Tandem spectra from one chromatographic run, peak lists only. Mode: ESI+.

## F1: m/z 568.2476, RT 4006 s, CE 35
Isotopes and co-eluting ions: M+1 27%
524.3871:1.000 | 308.0972:0.849
326.0884:0.782 | 550.3125:0.519
525.3815:0.284 | 421.2815:0.196
179.0479:0.182 | 551.3636:0.140
403.2958:0.125 | 493.2720:0.104
475.4174:0.084 | 422.2924:0.078
290.1956:0.074 | 406.3875:0.068
309.1563:0.066 | 327.1686:0.060
275.1225:0.058 | 277.3044:0.056
468.5148:0.049 | 404.2978:0.043
181.0708:0.043 | 449.3961:0.042

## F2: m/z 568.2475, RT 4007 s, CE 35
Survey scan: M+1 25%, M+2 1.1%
308.1092:1.000 | 326.0590:0.812
524.3013:0.794 | 550.2321:0.529
179.0036:0.207 | 290.1895:0.157
421.2773:0.152 | 403.2483:0.110
406.3644:0.099 | 475.4221:0.086
493.3128:0.072 | 449.2001:0.054
277.2303:0.053 | 558.3745:0.051
318.1452:0.050 | 439.4936:0.045
275.2635:0.045 | 506.3450:0.044
532.4327:0.042 | 522.3336:0.040
274.1655:0.037 | 468.3471:0.035

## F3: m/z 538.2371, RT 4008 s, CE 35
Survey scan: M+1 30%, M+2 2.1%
391.2584:1.000 | 392.2953:0.531
409.1196:0.117 | 463.2862:0.068
410.1943:0.050 | 464.3683:0.049
520.2909:0.024 | 521.3607:0.024

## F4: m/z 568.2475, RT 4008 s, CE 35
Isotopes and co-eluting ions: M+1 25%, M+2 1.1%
524.3391:1.000 | 308.0792:0.898
326.0695:0.736 | 550.2977:0.508
525.3558:0.350 | 551.3990:0.248
421.2652:0.238 | 178.9855:0.181
403.3058:0.121 | 290.1951:0.105
309.1934:0.097 | 493.2333:0.097
406.4319:0.079 | 274.0972:0.078
422.3290:0.068 | 318.2888:0.067
475.3435:0.066 | 439.2162:0.064
275.2399:0.058 | 449.2493:0.057
180.9897:0.057 | 327.0573:0.054

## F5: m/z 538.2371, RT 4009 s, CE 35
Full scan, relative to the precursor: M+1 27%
391.2630:1.000 | 463.2984:0.081
409.2994:0.068 | 408.6721:0.025

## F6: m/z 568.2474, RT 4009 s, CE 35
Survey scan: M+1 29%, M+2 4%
308.2023:1.000 | 326.1558:0.858
524.4017:0.802 | 550.3737:0.584
421.3058:0.249 | 179.0001:0.244
549.6907:0.169 | 406.1915:0.163
403.2473:0.152 | 290.1297:0.150
475.3478:0.085 | 493.3431:0.076
181.0471:0.063 | 439.2847:0.059
449.3262:0.058 | 468.3168:0.055
274.2077:0.055 | 506.3104:0.052
318.2837:0.050 | 558.3506:0.050
492.3799:0.043 | 277.1186:0.042

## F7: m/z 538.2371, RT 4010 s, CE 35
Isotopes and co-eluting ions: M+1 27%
391.2675:1.000 | 392.2803:0.348
409.1723:0.103 | 463.2842:0.073
464.3679:0.033 | 410.1813:0.027
520.2977:0.021 | 181.0554:0.020

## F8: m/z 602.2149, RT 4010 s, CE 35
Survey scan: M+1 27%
473.0997:1.000 | 455.3364:0.775
527.2372:0.212 | 327.1650:0.201
454.7119:0.132 | 370.2264:0.056
293.1991:0.045 | 584.3459:0.033
181.0034:0.031 | 456.0897:0.024
569.4168:0.022

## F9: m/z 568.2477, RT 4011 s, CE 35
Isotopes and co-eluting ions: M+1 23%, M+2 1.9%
308.1537:1.000 | 326.0615:0.673
524.3010:0.542 | 550.3107:0.500
421.1967:0.242 | 178.9181:0.189
290.1187:0.163 | 406.2853:0.159
403.3810:0.128 | 549.5389:0.121
475.3350:0.080 | 493.2584:0.074
277.2657:0.070 | 318.2465:0.068
439.2861:0.060 | 522.3419:0.057
521.3377:0.052 | 181.0770:0.049
275.2578:0.045 | 506.4827:0.041
492.2791:0.039 | 558.9422:0.037

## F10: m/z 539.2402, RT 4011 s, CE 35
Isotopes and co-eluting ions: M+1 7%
391.2397:1.000 | 392.2490:0.494
409.1776:0.105 | 463.3000:0.075
410.2504:0.040 | 464.3559:0.038
180.9766:0.025 | 520.3289:0.022
521.3720:0.022

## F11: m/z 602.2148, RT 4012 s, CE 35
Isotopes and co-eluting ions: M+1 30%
473.1116:1.000 | 455.3298:0.971
527.3974:0.259 | 327.1591:0.230
454.4237:0.080 | 370.1838:0.061
584.2800:0.050 | 293.3491:0.045
583.5381:0.044 | 453.4533:0.030
526.5327:0.030 | 181.0250:0.023
456.2477:0.022 | 585.2016:0.021

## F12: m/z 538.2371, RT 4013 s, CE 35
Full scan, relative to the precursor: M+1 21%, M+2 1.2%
391.2807:1.000 | 463.4044:0.078
409.1916:0.067 | 520.3597:0.026

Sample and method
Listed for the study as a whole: Petroselinum crispum, blank sample
Mass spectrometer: LTQ-FT (Thermo Fisher Scientific)
Run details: organism: Petroselinum crispum; tissue: root; cultivar: Paramount; treatment: cultivation shelf grown, 34S labeled
Project: LC-MS analysis of parsley
